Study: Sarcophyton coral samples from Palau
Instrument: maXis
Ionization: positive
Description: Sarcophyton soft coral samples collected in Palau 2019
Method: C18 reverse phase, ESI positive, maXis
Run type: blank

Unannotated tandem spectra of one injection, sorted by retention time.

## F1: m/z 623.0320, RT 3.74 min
289.929 (7), 311.936 (4), 331.942 (11), 351.950 (7), 353.942 (4), 393.963 (18), 395.961 (4), 413.968 (14), 415.965 (10), 455.981 (19), 457.979 (5), 475.988 (23), 477.985 (33), 478.983 (4), 540.003 (88), 541.007 (10), 558.015 (27), 623.031 (100)

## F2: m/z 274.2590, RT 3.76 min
70.027 (4), 84.923 (10), 88.041 (12), 102.058 (7), 106.053 (2), 140.890 (4), 157.072 (3), 159.095 (2), 176.915 (4), 184.971 (2), 188.897 (4), 192.920 (3), 214.896 (4), 230.939 (4), 256.249 (21), 274.258 (100)

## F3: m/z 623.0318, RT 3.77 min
287.933 (5), 289.931 (6), 290.915 (5), 331.941 (13), 351.951 (8), 353.947 (5), 393.962 (21), 413.967 (14), 415.966 (11), 455.980 (18), 457.976 (6), 475.989 (22), 477.983 (35), 478.982 (5), 540.003 (88), 541.008 (10), 558.015 (31), 623.032 (100)

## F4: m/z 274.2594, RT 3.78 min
70.025 (3), 84.924 (8), 88.040 (6), 102.058 (3), 102.936 (3), 106.053 (9), 131.055 (2), 138.980 (2), 140.890 (3), 147.088 (2), 158.901 (5), 171.012 (2), 176.914 (2), 228.943 (2), 230.229 (4), 230.937 (2), 256.247 (14), 274.259 (100)

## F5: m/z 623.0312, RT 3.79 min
269.922 (4), 289.929 (5), 331.943 (10), 351.951 (8), 393.962 (21), 395.957 (4), 413.970 (12), 415.965 (12), 455.983 (20), 457.978 (6), 475.987 (21), 477.984 (32), 478.983 (6), 540.003 (85), 541.006 (9), 558.015 (29), 623.032 (100)

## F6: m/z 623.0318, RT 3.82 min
289.929 (7), 331.943 (12), 351.950 (8), 353.943 (4), 393.963 (22), 413.970 (14), 415.966 (12), 455.982 (18), 457.978 (6), 475.990 (17), 477.984 (36), 540.004 (98), 541.008 (10), 558.015 (26), 623.031 (100)

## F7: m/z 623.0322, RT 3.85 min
289.928 (6), 290.914 (4), 329.946 (4), 331.942 (12), 351.949 (9), 391.966 (4), 393.963 (18), 395.958 (4), 413.970 (13), 415.964 (9), 455.981 (15), 457.978 (5), 475.990 (17), 477.983 (31), 540.004 (80), 541.006 (12), 558.016 (28), 623.031 (100)

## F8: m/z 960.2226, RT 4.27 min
80.912 (5), 123.012 (6), 339.179 (41), 340.186 (14), 341.197 (39), 342.196 (13), 343.211 (7), 357.187 (6), 514.745 (6), 644.013 (100), 645.005 (8), 740.775 (5)

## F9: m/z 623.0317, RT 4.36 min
269.921 (5), 289.931 (6), 290.912 (5), 331.942 (11), 351.950 (7), 393.962 (21), 395.958 (4), 413.968 (14), 415.966 (14), 455.982 (20), 457.978 (6), 475.989 (20), 477.985 (37), 478.987 (4), 540.004 (100), 541.007 (13), 558.016 (33), 623.032 (100)

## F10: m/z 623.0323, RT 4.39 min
269.921 (4), 289.927 (6), 290.917 (4), 311.934 (4), 331.941 (10), 351.950 (6), 393.962 (16), 395.961 (4), 413.970 (10), 415.966 (13), 455.983 (13), 457.980 (4), 475.989 (19), 477.984 (30), 540.003 (85), 541.004 (8), 558.016 (27), 623.032 (100)

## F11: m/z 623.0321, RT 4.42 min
269.920 (4), 287.934 (4), 289.928 (4), 290.912 (4), 331.943 (9), 351.950 (8), 353.947 (4), 393.962 (20), 413.971 (12), 415.966 (11), 455.984 (17), 457.980 (4), 475.989 (17), 477.985 (36), 540.004 (80), 541.008 (9), 558.015 (26), 623.031 (100)

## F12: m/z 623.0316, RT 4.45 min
289.930 (5), 290.915 (4), 291.925 (4), 331.942 (10), 351.950 (7), 353.943 (5), 393.961 (16), 413.969 (12), 415.966 (12), 455.982 (14), 457.978 (5), 475.989 (22), 477.984 (37), 540.003 (83), 541.004 (9), 558.014 (32), 623.033 (100)

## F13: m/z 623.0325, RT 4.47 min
290.913 (4), 331.942 (8), 351.952 (6), 393.962 (18), 395.957 (5), 413.970 (12), 415.967 (12), 455.982 (18), 457.979 (6), 475.989 (18), 477.984 (32), 540.004 (87), 541.005 (10), 558.015 (27), 623.032 (100)

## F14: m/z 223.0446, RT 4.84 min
148.990 (11), 169.010 (11), 190.979 (67), 191.982 (15), 207.013 (79), 208.990 (100), 209.989 (10), 210.891 (10)

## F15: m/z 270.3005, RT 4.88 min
84.923 (6), 93.035 (3), 124.056 (3), 133.078 (5), 145.021 (3), 146.029 (4), 169.075 (3), 184.184 (3), 186.200 (28), 187.202 (4), 192.911 (4), 194.920 (4), 206.914 (4), 270.300 (100)

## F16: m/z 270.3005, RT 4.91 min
85.065 (1), 102.094 (2), 114.885 (1), 159.088 (1), 172.097 (1), 184.182 (2), 186.200 (30), 187.202 (2), 196.922 (1), 208.763 (1), 225.145 (1), 226.243 (1), 270.300 (100)

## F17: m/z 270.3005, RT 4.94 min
81.035 (1), 85.065 (2), 102.096 (4), 114.097 (1), 132.899 (1), 184.184 (3), 186.199 (42), 187.202 (3), 270.300 (100)

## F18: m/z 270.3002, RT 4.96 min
84.923 (1), 100.080 (1), 102.095 (3), 130.974 (1), 142.928 (1), 166.994 (1), 184.183 (5), 186.199 (25), 187.201 (3), 213.140 (1), 270.300 (100)

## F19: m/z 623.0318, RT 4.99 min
289.932 (7), 290.910 (5), 331.942 (9), 351.950 (6), 353.945 (5), 393.961 (20), 413.969 (16), 415.965 (12), 455.983 (18), 457.977 (5), 475.988 (18), 477.985 (35), 540.003 (89), 541.006 (10), 558.014 (30), 623.033 (100)

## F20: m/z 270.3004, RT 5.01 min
84.925 (2), 93.035 (2), 130.973 (2), 133.969 (2), 143.948 (2), 158.161 (2), 186.199 (33), 187.202 (4), 188.899 (2), 212.949 (2), 222.894 (2), 224.924 (2), 232.911 (2), 250.926 (2), 270.300 (100)

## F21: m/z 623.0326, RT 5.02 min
287.934 (5), 289.930 (6), 331.943 (11), 351.950 (8), 373.956 (5), 393.961 (21), 413.971 (12), 415.964 (11), 455.982 (16), 457.977 (7), 475.988 (23), 477.985 (31), 478.982 (4), 540.004 (85), 541.008 (8), 558.015 (24), 623.031 (100)

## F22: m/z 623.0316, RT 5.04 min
287.933 (4), 289.928 (9), 331.943 (12), 351.949 (7), 373.955 (5), 393.964 (19), 395.958 (4), 413.970 (14), 415.964 (11), 455.981 (20), 457.979 (5), 475.990 (21), 477.985 (36), 478.988 (4), 540.004 (89), 541.006 (11), 558.014 (29), 623.031 (100)

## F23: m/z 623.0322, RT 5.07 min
125.961 (4), 269.922 (4), 289.928 (6), 331.942 (9), 351.948 (6), 393.963 (16), 395.957 (4), 413.970 (10), 415.964 (9), 455.982 (15), 457.977 (5), 475.988 (16), 477.985 (30), 478.976 (4), 540.004 (79), 541.006 (9), 558.016 (27), 623.032 (100)

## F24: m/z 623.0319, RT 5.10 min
269.921 (4), 289.929 (5), 290.914 (4), 331.942 (11), 351.952 (7), 353.944 (4), 393.962 (17), 413.969 (12), 415.965 (12), 455.983 (14), 457.978 (5), 475.989 (19), 477.983 (32), 478.986 (5), 540.003 (86), 541.005 (8), 558.013 (28), 623.032 (100)

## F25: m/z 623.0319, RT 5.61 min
269.924 (5), 289.929 (5), 290.913 (4), 331.944 (12), 351.948 (6), 353.947 (4), 393.961 (13), 395.958 (4), 413.970 (11), 415.966 (9), 455.981 (13), 457.979 (5), 475.990 (16), 477.985 (26), 540.003 (82), 541.003 (10), 558.015 (30), 623.031 (100)

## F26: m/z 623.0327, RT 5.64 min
125.962 (4), 289.928 (6), 290.914 (4), 331.943 (8), 351.949 (7), 373.956 (5), 393.963 (20), 413.969 (15), 415.966 (14), 455.980 (16), 457.976 (5), 475.990 (19), 477.985 (32), 478.984 (4), 540.005 (81), 541.006 (10), 558.014 (30), 623.032 (100)

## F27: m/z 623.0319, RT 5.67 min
289.930 (6), 331.942 (9), 333.938 (4), 351.950 (6), 353.942 (4), 393.964 (17), 395.961 (4), 413.972 (11), 415.964 (11), 455.983 (15), 475.990 (17), 477.985 (31), 478.983 (4), 540.004 (80), 541.006 (9), 558.015 (21), 559.021 (4), 623.032 (100)

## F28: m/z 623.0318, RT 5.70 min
289.929 (6), 290.915 (4), 331.941 (8), 351.950 (5), 353.947 (5), 373.952 (4), 393.963 (17), 413.969 (10), 415.963 (11), 455.983 (20), 457.975 (5), 475.990 (19), 477.985 (27), 540.004 (89), 541.005 (13), 558.014 (30), 623.031 (100)

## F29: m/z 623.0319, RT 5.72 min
269.923 (5), 289.929 (5), 331.943 (10), 351.950 (7), 353.947 (5), 393.963 (16), 395.960 (5), 413.969 (16), 415.964 (12), 455.983 (19), 457.980 (6), 475.988 (20), 477.985 (31), 478.980 (4), 540.003 (86), 541.010 (12), 558.014 (27), 623.031 (100)

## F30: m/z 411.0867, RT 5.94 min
156.996 (5), 160.900 (6), 167.002 (5), 313.195 (5), 349.079 (6), 411.086 (100)

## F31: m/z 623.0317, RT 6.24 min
269.923 (4), 289.929 (6), 311.937 (4), 331.943 (9), 351.949 (8), 373.956 (4), 393.963 (20), 413.970 (11), 415.966 (9), 455.984 (16), 457.978 (5), 475.989 (17), 477.984 (36), 478.984 (5), 540.004 (93), 541.005 (11), 558.014 (27), 623.031 (100)

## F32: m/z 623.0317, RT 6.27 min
289.929 (5), 331.941 (11), 333.939 (4), 351.949 (7), 353.947 (5), 373.958 (4), 393.963 (19), 413.970 (12), 415.966 (13), 455.981 (17), 457.979 (6), 475.987 (20), 477.986 (29), 478.981 (4), 540.003 (81), 541.006 (9), 558.015 (32), 623.032 (100)

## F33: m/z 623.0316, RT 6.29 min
287.933 (4), 289.930 (7), 331.942 (9), 333.937 (4), 351.948 (8), 353.944 (6), 393.962 (27), 413.969 (13), 415.964 (12), 455.982 (18), 457.977 (4), 475.990 (22), 477.985 (37), 540.004 (97), 541.006 (10), 558.012 (28), 559.016 (4), 623.032 (100)

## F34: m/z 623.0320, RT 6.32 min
289.931 (5), 290.916 (4), 331.942 (10), 351.950 (7), 353.949 (5), 373.957 (4), 393.964 (16), 395.960 (4), 413.971 (14), 415.966 (11), 455.982 (16), 457.976 (5), 475.989 (19), 477.985 (35), 540.003 (92), 541.003 (10), 558.017 (32), 623.032 (100)

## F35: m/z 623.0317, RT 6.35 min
269.922 (4), 289.927 (6), 291.926 (5), 329.945 (5), 331.943 (10), 351.949 (7), 373.958 (4), 393.962 (22), 413.968 (12), 415.965 (9), 455.983 (18), 457.979 (6), 475.990 (20), 477.984 (32), 540.003 (84), 541.006 (11), 558.014 (28), 623.033 (100)

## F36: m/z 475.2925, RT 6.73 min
188.898 (5), 251.031 (100), 252.031 (14), 307.097 (94), 308.093 (21), 363.162 (95), 364.166 (19), 419.227 (12)

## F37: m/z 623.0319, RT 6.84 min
269.920 (4), 289.927 (6), 290.914 (4), 331.941 (7), 351.950 (8), 353.942 (4), 393.963 (20), 413.970 (11), 415.964 (11), 455.982 (15), 457.976 (6), 475.989 (13), 477.984 (36), 540.004 (83), 541.008 (10), 558.015 (26), 623.031 (100)

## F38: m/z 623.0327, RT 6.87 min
269.921 (4), 289.930 (7), 290.912 (5), 329.946 (5), 331.944 (11), 351.953 (5), 393.964 (21), 413.972 (11), 415.966 (12), 455.983 (14), 457.976 (5), 475.989 (14), 476.990 (4), 477.985 (28), 540.005 (91), 541.005 (9), 558.016 (24), 623.032 (100)

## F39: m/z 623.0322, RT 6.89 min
269.922 (5), 289.930 (5), 331.943 (11), 351.948 (8), 353.943 (4), 373.955 (4), 393.962 (17), 413.970 (13), 415.965 (10), 455.982 (14), 457.977 (5), 475.991 (19), 477.986 (32), 478.988 (4), 540.004 (82), 541.007 (8), 558.014 (28), 623.032 (100)

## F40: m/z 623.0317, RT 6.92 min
269.922 (4), 287.933 (4), 289.928 (5), 331.944 (10), 351.950 (6), 353.946 (5), 393.962 (16), 413.971 (11), 415.967 (14), 455.984 (20), 457.980 (6), 475.990 (14), 477.984 (34), 478.984 (4), 540.004 (80), 541.005 (8), 558.016 (25), 623.032 (100)

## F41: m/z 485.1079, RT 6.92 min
90.941 (2), 130.972 (1), 225.044 (1), 485.109 (100)

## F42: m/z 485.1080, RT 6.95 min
90.941 (1), 357.187 (1), 485.109 (100)

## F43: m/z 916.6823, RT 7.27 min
80.912 (7), 104.075 (77), 184.052 (21), 262.907 (5), 339.183 (6), 357.191 (5), 492.378 (9), 510.388 (71), 511.391 (12), 528.799 (5), 548.539 (8), 549.531 (6), 550.552 (6), 572.343 (7), 573.364 (10), 644.034 (6), 898.670 (16), 916.683 (100)

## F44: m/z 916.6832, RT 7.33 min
104.074 (30), 105.075 (4), 184.051 (11), 185.052 (5), 200.933 (6), 304.896 (8), 439.003 (4), 510.390 (54), 511.392 (6), 530.525 (6), 546.522 (5), 548.562 (7), 549.548 (5), 550.551 (4), 572.340 (5), 898.678 (9), 916.683 (100)

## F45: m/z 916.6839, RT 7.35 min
104.076 (32), 184.050 (22), 207.119 (4), 226.935 (8), 325.206 (4), 460.858 (5), 493.380 (5), 510.390 (56), 511.394 (12), 548.547 (8), 573.357 (6), 587.029 (4), 594.823 (4), 802.576 (4), 898.677 (8), 916.686 (100)

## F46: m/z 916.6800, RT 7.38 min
104.074 (37), 128.923 (5), 132.956 (6), 158.941 (5), 184.049 (26), 185.057 (6), 364.873 (5), 438.888 (6), 492.375 (6), 510.388 (60), 511.391 (15), 512.393 (11), 548.539 (13), 572.351 (7), 587.552 (6), 898.674 (6), 899.668 (6), 916.688 (100)

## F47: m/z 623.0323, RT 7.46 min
269.921 (5), 289.928 (7), 311.936 (5), 329.948 (5), 331.943 (14), 351.952 (8), 353.944 (5), 393.962 (23), 413.970 (14), 415.964 (11), 455.982 (18), 457.978 (7), 475.988 (22), 477.986 (36), 540.004 (92), 541.006 (11), 558.013 (28), 623.031 (100)

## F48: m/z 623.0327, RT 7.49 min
287.933 (4), 289.929 (7), 290.911 (5), 311.935 (4), 331.943 (12), 351.949 (6), 353.946 (5), 393.963 (23), 413.968 (14), 415.966 (10), 455.981 (17), 457.978 (7), 475.991 (19), 477.984 (31), 540.004 (88), 541.003 (11), 558.014 (29), 623.032 (100)

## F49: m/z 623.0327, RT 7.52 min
269.922 (4), 290.910 (5), 329.948 (5), 331.941 (12), 351.950 (7), 352.936 (5), 353.945 (4), 393.963 (21), 413.971 (16), 415.966 (13), 455.982 (18), 457.977 (6), 475.991 (25), 477.984 (35), 540.004 (95), 541.005 (10), 558.015 (26), 623.032 (100)

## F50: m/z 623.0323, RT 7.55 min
289.928 (7), 331.942 (8), 351.952 (8), 353.946 (4), 391.965 (4), 393.962 (18), 395.962 (4), 413.971 (12), 414.967 (3), 415.967 (11), 455.982 (15), 457.979 (4), 475.988 (20), 477.984 (31), 540.004 (88), 541.011 (10), 558.015 (25), 623.032 (100)

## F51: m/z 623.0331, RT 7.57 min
287.933 (5), 289.928 (5), 311.936 (4), 331.944 (10), 351.950 (8), 373.960 (5), 393.962 (19), 395.960 (4), 413.970 (11), 415.965 (11), 455.981 (18), 457.979 (6), 475.989 (17), 477.985 (28), 540.003 (84), 541.005 (8), 558.015 (26), 623.032 (100)

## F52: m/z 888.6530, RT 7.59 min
104.074 (28), 184.052 (19), 226.935 (6), 464.345 (6), 482.356 (28), 483.367 (11), 503.503 (6), 510.390 (19), 511.391 (10), 520.512 (26), 521.511 (7), 587.549 (10), 620.763 (5), 701.608 (5), 888.653 (100)

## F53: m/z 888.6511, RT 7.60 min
104.056 (8), 104.074 (40), 184.050 (17), 449.890 (7), 482.360 (27), 483.361 (9), 502.519 (7), 510.391 (28), 511.395 (7), 520.510 (10), 521.502 (6), 544.315 (6), 572.347 (15), 587.544 (6), 870.634 (9), 871.659 (6), 886.642 (8), 888.650 (100)

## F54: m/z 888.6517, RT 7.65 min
104.074 (65), 158.940 (11), 167.053 (6), 184.051 (28), 200.936 (6), 226.937 (12), 368.040 (7), 482.357 (41), 502.492 (14), 510.388 (49), 511.397 (9), 520.507 (11), 521.508 (11), 544.332 (7), 572.339 (7), 587.550 (8), 885.520 (6), 888.653 (100)

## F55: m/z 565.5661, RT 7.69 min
158.942 (5), 264.255 (8), 267.257 (5), 281.281 (9), 282.266 (74), 283.265 (25), 299.296 (11), 300.298 (6), 304.890 (7), 309.312 (19), 310.299 (100), 311.306 (17), 312.303 (6), 327.323 (36)

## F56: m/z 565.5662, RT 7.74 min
226.926 (5), 264.253 (7), 267.255 (5), 281.284 (8), 282.266 (100), 283.268 (18), 284.281 (5), 294.868 (9), 299.291 (11), 300.293 (6), 309.311 (11), 310.296 (72), 311.294 (14), 327.327 (17), 563.137 (6), 565.568 (5)

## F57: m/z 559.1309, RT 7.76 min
80.910 (2), 153.958 (2), 160.993 (3), 226.931 (2), 357.058 (2), 559.130 (100)

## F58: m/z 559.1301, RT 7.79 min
223.046 (1), 357.057 (1), 559.129 (100)

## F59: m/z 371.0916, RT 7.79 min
73.008 (27), 167.031 (9), 225.023 (6), 266.984 (64), 267.986 (20), 268.965 (27), 269.960 (7), 270.967 (7), 281.035 (18), 283.017 (12), 284.995 (100), 285.996 (18), 286.992 (17), 299.048 (54), 300.051 (7), 303.010 (13), 355.058 (15), 369.199 (9)

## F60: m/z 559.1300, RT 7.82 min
184.864 (1), 223.046 (1), 225.026 (1), 286.996 (1), 299.047 (1), 355.060 (1), 357.058 (1), 358.059 (1), 559.129 (100)
